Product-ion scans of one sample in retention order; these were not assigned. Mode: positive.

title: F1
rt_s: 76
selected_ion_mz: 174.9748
mzs: [174.9731,173.0785,156.9593,156.1026,147.0067,146.0054,140.9552,138.9487,138.0023,137.0008,134.9404,117.0038,116.0051,112.0151,108.9951,107.9970,107.0008,97.9938]
intensities: [200,139,198,106,184,535,103,139,113,472,95,167,706,103,164,95,999,497]

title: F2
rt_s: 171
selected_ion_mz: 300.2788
mzs: [300.2778,264.7378,263.7310,257.1505,251.0874,246.0793,241.1030,235.1591,223.9434,223.0923,220.1010,219.9819,219.0962,213.0588,209.1496,171.1211,146.9648,140.1404]
intensities: [999,16,30,15,15,14,16,29,24,19,29,15,22,17,20,19,16,70]

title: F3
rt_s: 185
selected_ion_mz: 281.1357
mzs: [281.1362,279.1950,265.8759,265.0036,263.1245,244.1071,243.1131,234.9040,225.0648,223.0914,217.0957,213.1403,205.1212,197.0980,186.0688,167.1378,145.0242,107.0824]
intensities: [999,55,110,81,244,106,138,87,81,92,87,83,186,97,120,83,101,94]

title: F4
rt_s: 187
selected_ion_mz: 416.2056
mzs: [416.2071,413.2393,413.1988,411.9981,389.1435,377.2724,365.1248,331.9202,316.1467,300.1776,298.9685,272.0846,262.1475,235.1270,225.0352,202.1655,181.1205,167.0891]
intensities: [999,67,76,86,71,71,66,69,71,66,76,71,91,66,76,76,74,79]

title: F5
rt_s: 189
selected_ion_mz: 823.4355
mzs: [776.7153,703.2573,545.3412,443.1893,433.1898,432.2132,432.1740,431.2228,430.2198,418.2080,417.2094,416.2032,404.1663,350.9131,304.1226,303.1212,260.9245,242.0780]
intensities: [49,49,53,44,43,64,73,154,660,46,215,999,38,49,54,241,42,43]

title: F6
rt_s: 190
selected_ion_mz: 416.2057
mzs: [416.2039,414.2595,413.2514,411.0574,407.8034,405.6800,367.8033,357.1218,303.1197,302.1360,299.9294,266.0807,200.1022,144.1030,139.9758,133.0053,120.9735]
intensities: [999,38,38,39,38,53,46,42,43,39,44,37,58,44,41,59,49]

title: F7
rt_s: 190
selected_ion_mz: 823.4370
mzs: [789.0330,432.2537,432.1722,431.2217,430.2182,418.2100,417.3805,417.2080,416.3091,416.2052,415.9789,345.9829,304.1305,303.1196,266.1359,237.0751,234.9678,181.0241]
intensities: [41,40,40,233,756,66,45,347,39,999,51,46,81,299,46,51,40,39]

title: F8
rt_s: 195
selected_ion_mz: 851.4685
mzs: [807.9951,448.1760,446.2491,446.1919,445.2414,444.2353,432.2232,431.2235,430.2195,430.1380,331.1279,304.1225,303.1192,241.0043,219.1209,203.0676,158.9601,114.1264]
intensities: [38,32,73,102,367,803,69,282,999,33,31,60,755,37,38,49,31,62]

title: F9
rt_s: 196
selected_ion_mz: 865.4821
mzs: [446.2419,446.1956,445.3075,445.2388,445.1784,444.2349,304.1200,303.1194,114.1290]
intensities: [103,52,31,272,39,999,57,488,80]

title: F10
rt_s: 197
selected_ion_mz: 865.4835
mzs: [753.7784,460.2121,446.2370,446.2019,445.2383,444.2354,317.1328,304.1245,303.1205,114.1274]
intensities: [36,60,31,46,433,999,42,95,450,76]

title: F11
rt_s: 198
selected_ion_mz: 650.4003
mzs: [650.3991,554.5167,495.2702,469.2845,430.2209,377.2375,368.1665,361.1310,355.1798,346.1642,328.1847,309.1996,242.0779,241.0686,232.1244,210.1523,207.0393,141.0161]
intensities: [999,41,74,37,50,41,95,41,45,37,43,41,57,335,41,168,47,57]

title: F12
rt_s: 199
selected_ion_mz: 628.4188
mzs: [602.2380,430.2119,330.1494,329.1779,328.1751,326.0073,303.1197,301.2473,301.1888,202.0780,201.0775,173.0836,157.1433,156.1378,131.0864,114.0953,101.0243,100.1100]
intensities: [63,104,103,161,999,69,63,98,68,80,137,74,66,221,74,90,126,90]

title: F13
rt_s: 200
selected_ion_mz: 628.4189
mzs: [620.2967,582.3453,445.2335,444.2338,430.2333,350.1006,347.0164,330.0771,329.1800,328.1752,301.2447,300.1786,279.1422,270.9662,215.0918,156.1379,156.1150,101.0289]
intensities: [86,76,70,67,72,68,76,88,361,999,135,192,72,65,99,145,68,73]

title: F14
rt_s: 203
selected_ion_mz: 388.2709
mzs: [388.2687,327.0932,314.0408,311.1096,283.0394,231.0913,217.9676,199.1458,189.0863,153.0637,146.1144,100.1154,71.0500]
intensities: [999,53,49,51,51,53,65,49,50,57,153,174,55]

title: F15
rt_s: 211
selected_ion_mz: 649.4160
mzs: [649.4146,647.3358,610.1035,591.6762,497.1022,494.2791,424.4527,368.1860,367.1853,352.1765,243.0818,241.0679,240.0859,239.0570,210.1538,202.0976,158.9654,156.1377]
intensities: [999,75,61,61,64,125,62,113,177,99,95,78,305,69,77,62,105,61]

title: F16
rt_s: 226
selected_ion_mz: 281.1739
mzs: [281.1730,279.1895,279.1516,265.1767,264.1917,264.1596,263.1627,236.1767,236.1357,235.1299,208.0995,207.0998,196.1071,195.0993,194.1271,166.0989,121.0631,109.1107]
intensities: [951,88,65,53,67,54,160,63,101,693,154,999,83,60,54,103,460,53]

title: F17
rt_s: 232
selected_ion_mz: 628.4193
mzs: [625.4820,544.4993,455.2317,417.2214,365.3488,354.1862,329.1769,328.1743,326.1615,302.2578,301.2445,210.1525,179.9009,173.0770,156.1397,146.1264,100.1119,95.1242]
intensities: [58,63,59,60,62,52,165,999,79,82,75,55,52,104,111,59,173,58]

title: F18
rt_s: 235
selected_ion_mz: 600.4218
mzs: [598.8232,584.6234,427.2780,393.1265,316.1782,312.1785,304.1211,302.2048,301.2558,301.1849,300.1795,196.0236,173.0794,156.1346,147.0879,145.0850,135.0535,100.1133]
intensities: [80,76,87,75,67,116,67,73,76,309,999,71,71,131,73,76,73,171]

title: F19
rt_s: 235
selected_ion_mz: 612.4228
mzs: [580.4969,437.2054,399.2510,321.1237,314.1602,313.1842,312.1784,301.2491,210.1461,203.0775,185.0837,159.0654,157.0852,156.1348,129.0728,102.1180,101.1128,100.1123]
intensities: [78,75,75,73,608,405,999,78,73,78,150,120,132,80,73,73,93,87]

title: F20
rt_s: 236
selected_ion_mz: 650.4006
mzs: [650.3971,495.2693,479.2756,458.8867,438.1970,437.1950,377.2661,368.1661,352.1758,288.9395,241.0693,233.1358,211.1531,210.1486,193.9282,170.1151,154.9978,141.0155]
intensities: [999,58,57,58,85,171,58,388,127,58,362,82,143,300,67,75,58,95]

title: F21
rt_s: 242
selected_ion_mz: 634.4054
mzs: [634.4047,632.3729,544.8430,480.2774,479.2743,353.1767,352.1723,345.1685,330.1770,322.9667,317.1238,297.0269,234.9192,232.1306,226.0792,225.0725,211.1500,210.1498]
intensities: [999,76,42,81,82,64,302,42,66,43,45,48,45,69,71,666,52,136]

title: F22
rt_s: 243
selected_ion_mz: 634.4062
mzs: [634.4036,632.3918,479.2711,454.9431,365.2005,363.0433,353.1714,352.1732,343.2190,279.1154,263.1924,232.1331,227.0609,226.0746,225.0733,210.1486,185.0780,157.1440]
intensities: [999,29,39,26,34,25,56,151,25,28,34,27,25,57,335,118,26,27]

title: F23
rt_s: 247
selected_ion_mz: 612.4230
mzs: [496.0422,439.2675,409.2676,406.3336,386.1223,317.1425,314.1590,313.1830,312.1801,284.1843,269.1673,185.0800,158.0856,157.0830,156.1395,146.1049,146.0327,100.1128]
intensities: [81,72,61,69,62,67,120,310,999,79,62,238,69,103,152,66,63,62]

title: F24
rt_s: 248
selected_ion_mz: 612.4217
mzs: [593.3221,559.2735,399.2268,396.2063,385.2186,317.1305,314.1939,314.1490,313.1852,312.1801,284.1917,278.1649,193.1251,185.0786,157.0863,156.1411,132.9958,100.1114]
intensities: [69,45,49,45,45,48,42,50,270,999,47,48,47,83,117,84,46,42]

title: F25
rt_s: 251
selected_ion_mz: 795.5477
mzs: [713.5435,665.3619,660.0641,593.7010,500.9120,487.9673,437.1964,413.2320,412.2805,410.2690,409.2661,309.2153,278.8893,258.1154,226.9409,156.1348]
intensities: [60,44,46,61,44,55,43,30,67,385,999,218,43,43,63,50]

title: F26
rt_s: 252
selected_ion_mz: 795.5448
mzs: [746.9736,645.3438,551.8199,499.2607,450.2852,410.3914,410.2685,409.2671,409.1585,398.7701,316.1181,310.2291,309.2143,226.9648]
intensities: [32,39,34,32,31,31,269,999,36,30,30,62,114,43]

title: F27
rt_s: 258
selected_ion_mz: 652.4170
mzs: [652.4146,650.3908,649.3959,648.3873,607.3842,479.2748,370.1813,355.1895,353.1671,352.1690,273.1195,243.0802,226.9498,225.0759,210.1503,185.0765,158.9660,156.1413]
intensities: [999,170,67,71,65,86,65,77,90,103,71,102,61,178,95,65,67,65]

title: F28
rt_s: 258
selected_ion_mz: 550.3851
mzs: [550.3798,489.0497,450.3353,435.7579,343.8536,295.1948,268.1509,250.1408,228.1588,215.1121,202.1824,200.1760,196.0927,182.9491,168.0947,166.0846,142.0555,141.0522]
intensities: [999,74,81,90,76,74,123,254,216,83,81,155,188,72,78,94,79,249]

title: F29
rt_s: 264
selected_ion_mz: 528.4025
mzs: [301.2497,230.1654,229.1614,228.1590,201.1645,200.1649,156.1370,101.1140,100.1120]
intensities: [50,42,132,999,39,205,69,40,149]

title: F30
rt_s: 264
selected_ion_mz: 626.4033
mzs: [425.1167,327.1651,326.1606,313.2018,303.2645,302.2485,301.2462,298.1656,210.1495,202.8932,199.0591,173.0611,172.0664,171.0654,156.1376,128.8536,100.1103,99.0089]
intensities: [54,396,999,59,65,76,141,53,216,61,178,95,93,543,123,55,89,67]

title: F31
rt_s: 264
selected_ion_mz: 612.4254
mzs: [492.5989,454.3190,445.2776,439.2673,426.4556,421.8156,313.1831,312.1792,302.2487,301.2453,285.1931,157.0843,156.1391,155.0721,145.1033,126.0338,103.0453,100.1117]
intensities: [34,40,33,37,33,36,244,999,35,46,33,109,120,33,35,40,38,72]

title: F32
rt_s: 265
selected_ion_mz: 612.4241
mzs: [572.7979,550.1711,456.2517,387.1788,344.1411,316.1781,314.1809,313.1837,312.1804,312.1101,311.2537,284.1866,210.1499,185.0822,158.0882,157.0877,156.1384,100.1127]
intensities: [46,41,34,33,35,72,65,240,999,39,40,41,55,84,38,100,74,68]

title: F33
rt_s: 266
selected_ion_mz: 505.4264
mzs: [505.4263,487.4111,480.1082,367.6622,337.2758,308.2661,304.9032,273.2251,265.2154,215.1766,165.1636,160.1244,151.1542,134.1048,124.1242,123.1164,110.1023,95.0865]
intensities: [999,83,53,45,42,45,46,47,95,41,60,60,41,41,42,77,45,59]

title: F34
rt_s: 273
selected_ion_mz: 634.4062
mzs: [634.4055,632.3881,529.1445,480.2766,479.2763,365.2036,353.1739,352.1737,351.1554,348.2932,339.1886,250.1427,227.0771,226.0768,225.0732,211.1482,210.1490,182.1570]
intensities: [999,31,15,22,73,18,52,185,16,15,52,16,17,77,365,35,100,19]

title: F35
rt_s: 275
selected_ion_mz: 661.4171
mzs: [661.4138,599.3452,580.3922,506.2839,491.1516,480.7971,449.8508,380.1923,379.1833,352.1651,340.1840,253.0847,252.0838,232.1365,211.1512,210.1478,166.0872,152.0339]
intensities: [999,89,103,177,68,69,88,100,309,72,72,112,557,66,86,244,80,71]

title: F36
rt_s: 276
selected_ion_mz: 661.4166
mzs: [661.4141,632.3508,623.2896,537.7867,507.2793,506.2799,393.2235,391.2270,379.1834,378.2550,361.1614,324.2883,255.0933,254.1183,252.0818,225.0723,211.1532,210.1488]
intensities: [999,47,59,50,71,188,48,51,163,58,47,50,58,69,236,47,137,245]

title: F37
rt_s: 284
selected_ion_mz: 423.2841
mzs: [423.2831,421.2315,420.7701,420.4231,383.8376,380.3323,328.8811,324.2330,323.2304,309.2065,295.2050,288.9308,227.0969,224.8977,209.0803,168.1016,142.0769,114.0846]
intensities: [999,30,25,25,23,23,23,38,128,55,25,32,27,25,23,25,22,26]

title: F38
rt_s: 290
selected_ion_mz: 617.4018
mzs: [423.2793,420.7795,420.2723,370.7556,370.2553,333.1913,332.1887,331.1846,329.1649,313.1716,258.1111,257.1129,245.1118,216.1095,215.1049,168.1377,131.0483,123.1172]
intensities: [59,75,116,35,39,60,218,999,45,148,70,158,67,45,42,59,50,35]

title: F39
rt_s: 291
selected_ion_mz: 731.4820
mzs: [731.4794,445.2697,445.1972,425.2826,424.2856,423.2826,363.1717,332.1843,331.1831,331.1330,324.2302,323.2328,323.1380,313.1782,245.1091,216.1105,201.1701]
intensities: [40,42,32,36,292,999,31,87,177,31,44,125,36,36,43,31,31]

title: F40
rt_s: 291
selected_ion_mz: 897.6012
mzs: [613.3826,612.3843,611.3792,575.3522,508.2986,507.2994,439.2352,344.1798,343.1773,331.1815,326.1690,325.1683,308.1613,307.1569,275.1161,257.1066,240.0980,239.0952]
intensities: [95,430,999,96,92,186,319,78,359,95,194,773,173,536,298,733,115,737]

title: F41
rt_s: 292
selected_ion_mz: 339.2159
mzs: [339.2123,337.2740,321.2780,319.2583,309.2032,292.1956,291.1899,237.1426,236.1369,235.2066,235.1301,207.1002,202.1681,194.1258,186.9657,142.9417,140.9923,121.0608]
intensities: [165,131,98,70,94,93,381,89,108,105,999,64,51,81,57,49,54,150]

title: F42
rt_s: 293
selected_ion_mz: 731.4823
mzs: [477.2173,447.2285,441.1295,425.2918,425.2399,424.2872,423.2825,423.2363,351.2332,335.1759,331.1869,323.2313,314.1956,313.1701,258.1150,257.8852,257.1162,173.0635]
intensities: [35,44,37,77,59,243,999,35,35,61,119,87,34,94,42,40,61,34]

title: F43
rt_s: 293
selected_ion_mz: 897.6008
mzs: [617.4003,613.3873,612.3840,611.3820,575.3581,507.2990,439.2362,343.1803,331.1848,326.1737,325.1680,308.1606,307.1583,275.1169,258.1089,257.1067,240.0974,239.0965]
intensities: [105,113,299,999,150,443,229,317,213,162,782,118,579,362,145,879,181,732]

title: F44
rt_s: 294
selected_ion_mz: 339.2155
mzs: [339.2165,337.2742,322.2865,321.2775,320.2612,319.2645,291.1928,263.1689,236.1344,235.2062,235.1310,217.1943,208.1033,207.0977,193.1921,175.1519,149.1292,109.0978]
intensities: [355,529,115,605,99,296,330,96,104,183,999,91,104,110,99,136,108,91]

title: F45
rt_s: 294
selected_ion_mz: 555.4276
mzs: [555.4252,537.4191,521.4210,420.7748,291.1927,269.2092,252.2026,251.1999,215.1785,197.1504,183.1412,169.1269,167.1448,165.1268,163.1091,151.1162,135.1170,109.1047]
intensities: [999,82,69,94,196,142,181,450,74,75,114,90,80,115,80,75,83,133]

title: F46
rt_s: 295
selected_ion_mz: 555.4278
mzs: [555.4272,522.4218,521.4221,470.3529,269.2126,252.2057,251.2003,183.1368,181.1244,179.1439,169.1184,151.1102,149.1495,149.1302,147.1147,135.1223,133.0987,126.0988]
intensities: [999,78,142,101,252,133,624,88,87,78,81,98,83,130,90,77,78,74]

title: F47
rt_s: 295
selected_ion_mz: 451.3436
mzs: [451.3434,449.2792,436.1982,435.3434,434.3358,433.3341,415.3203,325.1730,307.1538,257.1120,251.2005,239.1005,235.2072,201.1496,183.1364,165.1292,135.1170,133.1000]
intensities: [999,101,92,166,341,503,229,141,103,103,130,102,130,91,239,115,129,121]

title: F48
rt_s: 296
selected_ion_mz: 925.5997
mzs: [923.0129,922.0100,641.3875,640.3855,639.3818,354.1722,353.1670,332.1913,331.1843,314.1786,313.1753,309.1982,307.1606,257.1120,245.1117,239.0952,233.1117,217.0815]
intensities: [82,104,137,347,999,48,228,69,228,84,303,32,51,167,46,74,96,36]

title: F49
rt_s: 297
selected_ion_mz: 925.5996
mzs: [923.0079,922.0045,641.3867,640.3839,639.3814,634.3776,357.1447,354.1707,353.1671,332.1926,331.1844,314.1753,313.1738,257.1107,245.1109,231.0982,216.1057,215.1003]
intensities: [86,160,51,341,999,46,83,56,245,98,190,93,433,315,52,53,56,44]

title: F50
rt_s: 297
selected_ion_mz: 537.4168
mzs: [537.4119,535.2700,520.4073,451.3414,437.1756,436.3499,399.3188,297.2007,269.2114,263.2006,259.2088,251.2002,249.7459,235.2030,183.1384,149.1307,147.1174,123.1133]
intensities: [999,193,171,205,171,132,156,144,347,148,171,790,270,179,146,144,238,132]

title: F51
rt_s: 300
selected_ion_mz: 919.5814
mzs: [639.3813,634.3681,633.3678,530.2877,461.2164,433.1854,431.1812,353.1674,347.1556,343.1398,341.1172,331.1861,325.1301,279.0891,277.0754,257.0690,173.0111,158.9955]
intensities: [799,211,999,139,136,153,133,144,230,164,150,330,292,225,151,136,185,148]

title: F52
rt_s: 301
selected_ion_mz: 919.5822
mzs: [639.3835,634.3662,633.3642,502.2766,405.1551,353.1671,347.1506,331.1829,329.1577,326.1260,325.1385,313.1749,279.0806,277.0735,231.0269,185.0110,172.9890,154.9980]
intensities: [855,357,999,164,189,169,342,242,186,200,280,206,153,162,206,149,284,149]

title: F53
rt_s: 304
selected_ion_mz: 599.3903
mzs: [313.1775,311.2089,310.2077,309.2038,236.1344,235.1300,207.0990,149.0936]
intensities: [52,121,999,967,44,81,74,80]

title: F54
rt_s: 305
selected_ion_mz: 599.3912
mzs: [331.1874,313.1759,311.2106,310.2077,309.2047,236.1353,235.1289,208.1031,207.0988,165.0904,150.0956,149.0936]
intensities: [30,116,196,976,999,79,104,65,209,39,33,61]

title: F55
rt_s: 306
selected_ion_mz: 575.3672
mzs: [325.1708,309.2028,293.1946,292.1974,291.1932,290.1557,289.1526,207.1028]
intensities: [35,97,53,107,999,35,138,32]

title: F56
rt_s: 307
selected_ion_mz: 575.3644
mzs: [311.2085,310.2082,309.2034,307.1678,292.1956,291.1924,290.1610,289.1535,207.1028]
intensities: [34,59,161,48,193,999,56,187,48]

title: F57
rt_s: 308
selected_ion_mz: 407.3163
mzs: [407.3153,389.2919,370.2886,310.2100,309.2042,307.1573,286.2229,279.2287,260.1245,212.0639,207.0990,187.0286,171.1423,135.0815,130.0812,105.0716,103.9891,95.0923]
intensities: [240,81,97,212,999,111,83,88,78,80,300,90,85,101,81,113,90,111]

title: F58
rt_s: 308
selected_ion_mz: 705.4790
mzs: [705.4810,424.2877,423.2840,323.2310,296.1470]
intensities: [97,154,999,102,37]

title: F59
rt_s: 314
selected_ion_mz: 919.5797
mzs: [677.9642,645.2830,639.3769,633.3664,529.2817,520.2673,501.2464,493.4739,441.9826,433.1780,405.1464,331.1813,313.1758,277.0807,249.0614,235.0351,229.0595,185.0168]
intensities: [272,202,206,999,197,223,315,219,193,193,298,272,302,223,202,193,188,188]

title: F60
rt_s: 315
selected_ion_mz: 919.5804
mzs: [639.3870,634.4492,634.3732,633.3583,616.3686,526.2866,495.2843,458.1071,433.1852,416.2141,353.1571,347.1486,331.1627,325.1273,300.1292,257.1061,245.1096,229.0284]
intensities: [504,398,999,460,451,380,380,398,442,398,592,628,389,416,389,389,566,371]

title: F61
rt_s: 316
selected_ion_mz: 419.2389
mzs: [359.3102,357.2721,323.2231,309.2044,285.1227,275.1660,263.1376,254.0484,250.1583,243.1132,239.1726,236.1442,221.1172,219.1034,216.1131,207.0958,151.0024,141.0917]
intensities: [213,203,455,999,193,228,247,203,307,242,203,247,277,287,198,247,198,262]

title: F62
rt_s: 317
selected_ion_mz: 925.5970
mzs: [924.0212,923.0181,922.8928,922.0096,641.3915,640.3810,639.3770,619.3533,602.0568,423.2722,408.2009,354.1674,331.1864,313.1777,257.1102,254.9309,217.0840,211.0852]
intensities: [103,414,114,999,100,90,364,125,74,78,98,85,130,154,90,96,107,72]

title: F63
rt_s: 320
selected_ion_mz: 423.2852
mzs: [423.2833,403.1383,333.0561,325.1703,324.2314,323.2321,312.0303,310.3011,310.1207,309.2020,300.2227,279.1052,249.2117,233.1170,221.1202,207.1007,159.9908,149.0984]
intensities: [999,38,35,38,35,158,40,33,35,110,43,39,48,39,41,34,38,40]

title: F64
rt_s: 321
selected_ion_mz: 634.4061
mzs: [634.4017,632.3854,480.2810,405.1570,353.1761,352.1740,350.1572,332.1607,233.1334,232.1282,226.0757,225.0732,223.0550,211.1551,210.1480,157.0813,125.0199,100.1107]
intensities: [999,381,56,47,208,245,119,46,49,44,84,560,133,49,296,47,49,47]

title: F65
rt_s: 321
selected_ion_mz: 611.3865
mzs: [468.7885,361.1952,343.1737,325.6781,325.1674,312.1782,310.1626,307.1582,301.2447,282.1628,247.0781,213.0736,211.1519,211.0617,210.1487,156.1391,155.0691,100.1107]
intensities: [117,111,196,121,488,187,780,207,175,111,141,134,350,122,999,232,162,187]

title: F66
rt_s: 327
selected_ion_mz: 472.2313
mzs: [472.2301,469.2411,415.0956,407.0077,406.2170,402.1716,396.8806,384.9103,337.1145,331.1880,296.1428,290.9086,199.1234,156.1368,149.1323,125.0972,119.0916,99.9893]
intensities: [999,64,67,71,73,62,65,81,67,67,64,68,91,62,78,97,99,62]

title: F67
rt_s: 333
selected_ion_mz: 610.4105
mzs: [594.4111,392.2554,389.9960,329.2135,312.1850,311.1721,310.1659,307.1527,301.2521,283.1808,275.1209,247.0901,211.1538,210.1507,200.1613,184.0627,181.0830,179.1012]
intensities: [96,88,87,81,195,166,321,124,101,81,87,99,180,999,90,96,78,85]

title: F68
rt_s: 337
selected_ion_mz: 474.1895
mzs: [474.1880,472.2301,467.6680,457.8720,452.1237,450.4959,430.8643,404.2171,391.0846,351.9158,303.1290,292.8940,285.8116,279.2081,224.9063,221.1227,159.1106,158.9650]
intensities: [680,999,41,58,47,65,42,56,48,47,50,53,45,42,58,48,45,49]

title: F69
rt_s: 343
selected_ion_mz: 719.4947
mzs: [719.4940,677.2334,564.3574,438.2574,437.2591,420.2439,400.8359,392.4052,365.2998,355.2625,332.2213,311.1595,310.1618,297.2469,293.1915,292.1390,210.1599,210.1103]
intensities: [999,63,145,71,173,73,55,58,58,56,64,72,457,76,63,60,58,155]

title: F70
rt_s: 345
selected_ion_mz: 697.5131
mzs: [458.1885,399.2749,398.2742,397.2685,370.0359,365.2657,362.9149,349.9407,349.2026,282.1732,270.1703,226.9527,211.1534,210.1481,195.1194,171.1181,170.1186,100.1148]
intensities: [66,80,446,999,54,62,68,58,90,51,140,62,135,120,55,111,489,60]

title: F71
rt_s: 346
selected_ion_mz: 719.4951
mzs: [719.4901,690.3060,565.3586,564.3586,450.2950,439.2636,438.2582,437.2609,312.1728,311.1629,310.1618,232.1290,211.1105,210.1470,210.1095,189.0480,171.1213,170.1196]
intensities: [999,18,65,106,25,32,69,182,23,26,318,28,19,27,190,19,21,36]

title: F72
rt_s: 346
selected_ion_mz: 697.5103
mzs: [545.3497,430.9209,399.2727,398.2707,397.3224,397.2690,379.0524,351.2072,324.0586,271.1709,270.1691,210.1491,171.1199,171.0744,170.1171,167.1224,156.1348,133.9788]
intensities: [41,53,83,320,48,999,39,42,40,57,294,269,63,38,361,43,41,46]

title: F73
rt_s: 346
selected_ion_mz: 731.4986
mzs: [708.2105,666.7438,552.2316,538.9037,517.2576,432.2547,431.2542,349.1885,337.2497,322.8845,304.1474,304.1178,299.1644,226.9501,210.1477,205.1277,204.1022,100.1127]
intensities: [123,97,82,88,102,472,999,109,82,89,182,80,80,77,204,75,684,79]

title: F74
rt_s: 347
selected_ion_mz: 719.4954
mzs: [719.4919,564.3588,438.2599,437.2600,434.2341,397.2734,378.2389,377.2332,312.1706,311.1656,310.1625,240.9177,238.1178,226.9498,211.1097,210.1494,210.1106,135.0466]
intensities: [999,45,31,170,16,21,21,19,19,53,262,15,15,15,24,37,169,16]

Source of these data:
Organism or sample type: Cyanobacteria
Acquired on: maXis
Preparation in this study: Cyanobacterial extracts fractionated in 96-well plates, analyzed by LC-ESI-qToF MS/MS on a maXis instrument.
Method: LC-ESI-qToF MS/MS, maXis
Data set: Cyanobacteria
MassIVE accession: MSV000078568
